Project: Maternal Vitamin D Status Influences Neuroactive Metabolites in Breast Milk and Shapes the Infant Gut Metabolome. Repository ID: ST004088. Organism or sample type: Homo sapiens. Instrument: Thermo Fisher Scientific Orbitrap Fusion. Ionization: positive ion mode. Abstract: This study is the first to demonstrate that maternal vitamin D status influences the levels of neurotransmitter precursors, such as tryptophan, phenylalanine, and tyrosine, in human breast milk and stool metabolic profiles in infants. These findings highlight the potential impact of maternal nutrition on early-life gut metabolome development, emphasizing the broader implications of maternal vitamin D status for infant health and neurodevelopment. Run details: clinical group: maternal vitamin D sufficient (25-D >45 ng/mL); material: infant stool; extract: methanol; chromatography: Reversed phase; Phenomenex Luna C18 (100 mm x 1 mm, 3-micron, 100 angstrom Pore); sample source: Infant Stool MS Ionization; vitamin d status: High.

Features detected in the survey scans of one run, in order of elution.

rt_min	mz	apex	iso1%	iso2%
14.38	637.322	6.0e4	41	-
14.38	341.147	2.9e4	-	-
14.39	290.142	1.1e5	15	-
14.39	414.111	5.1e4	22	50
14.39	364.223	4.0e4	25	-
14.40	418.082	3.9e4	23	-
14.40	291.170	2.5e4	-	-
14.40	199.573	2.5e4	-	-
14.41	383.246	2.3e4	-	-
14.42	309.227	1.5e5	16	-
14.42	303.134	1.5e5	-	-
14.42	321.144	9.6e4	20	-
14.42	354.285	6.7e4	-	-
14.42	384.198	3.0e4	31	-
14.42	547.304	2.7e4	35	-
14.44	267.123	5.4e4	18	-
14.44	331.209	4.1e4	25	-
14.44	392.699	6.7e4	54	-
14.44	484.244	4.8e4	28	-
14.44	198.149	3.5e4	-	-
14.44	304.118	3.4e4	25	-
14.44	587.363	3.0e4	-	-
14.44	384.701	2.3e4	-	-
14.45	604.389	5.2e4	29	-
14.45	207.124	2.6e4	-	-
14.47	316.166	7.7e4	22	-
14.48	214.180	3.7e4	-	-
14.49	450.161	2.5e4	-	-
14.50	238.182	2.8e4	-	-
14.51	338.160	3.7e4	-	-
14.55	387.253	1.5e5	26	-
14.55	246.161	1.5e5	30	-
14.55	369.242	8.4e4	28	-
14.55	351.232	7.1e4	26	-
14.55	538.282	2.3e4	-	-
14.56	301.118	9.2e4	16	-
14.56	639.301	6.8e4	39	-
14.56	440.300	3.3e4	27	-
14.56	648.416	2.8e4	36	-
14.57	333.144	8.8e4	21	-
14.57	127.016	4.3e4	-	-
14.57	205.060	3.8e4	-	-
14.58	155.047	1.5e5	5	-
14.58	228.136	5.1e4	-	-
14.58	537.780	2.5e4	-	-
14.60	371.329	6.1e4	-	-
14.60	317.149	3.0e4	-	-
14.60	470.228	2.3e4	-	-
14.62	472.244	2.4e4	-	-
14.63	467.336	5.4e4	29	-
14.63	451.305	2.6e4	-	-
14.63	346.227	2.3e4	-	-
14.65	111.984	2.6e4	-	-
14.66	464.185	4.2e4	37	-
14.66	277.078	2.7e4	-	-
14.67	319.129	1.4e5	18	-
14.67	292.158	9.7e4	17	-
14.67	302.102	7.0e4	18	-
14.71	138.091	2.9e4	-	-
14.73	368.241	3.7e4	-	-
14.75	130.123	4.1e4	-	-
14.75	276.199	2.3e4	-	-
14.78	252.635	7.2e4	37	-
14.78	251.190	3.9e4	35	-
14.78	390.253	3.6e4	44	-
14.78	447.271	3.4e4	34	-
14.78	315.134	2.5e4	-	-
14.80	486.223	1.2e5	33	6
14.80	453.230	9.1e4	33	-
14.80	608.315	5.7e4	22	-
14.80	466.316	4.2e4	29	-
14.80	342.715	3.7e4	47	-
14.80	255.119	3.2e4	33	-
14.80	471.241	2.7e4	-	-
14.81	519.227	7.7e4	30	-
14.81	470.347	5.4e4	27	-
14.81	512.303	4.4e4	33	-
14.81	560.253	3.8e4	35	-
14.81	522.236	3.5e4	37	45
14.81	537.238	3.2e4	29	-
14.81	524.206	2.9e4	-	-
14.81	152.016	2.8e4	-	-
14.81	242.676	2.3e4	38	-
14.81	453.249	2.3e4	-	-
14.82	452.249	2.4e4	72	-
14.83	607.312	1.6e5	-	-
14.83	623.306	6.1e4	38	-
14.83	494.293	3.4e4	31	-
14.85	144.138	5.4e4	-	-
14.85	300.199	4.3e4	20	-
14.85	589.803	3.9e4	-	-
14.87	528.775	1.1e5	63	-
14.90	528.270	2.6e4	-	-
14.91	271.169	5.9e4	29	-
14.91	371.332	4.8e4	-	-
14.91	439.228	3.6e4	64	-
14.93	387.253	6.4e4	-	-
14.93	405.263	5.4e4	27	-
14.94	588.289	1.2e5	-	-
14.99	274.274	5.1e4	19	-
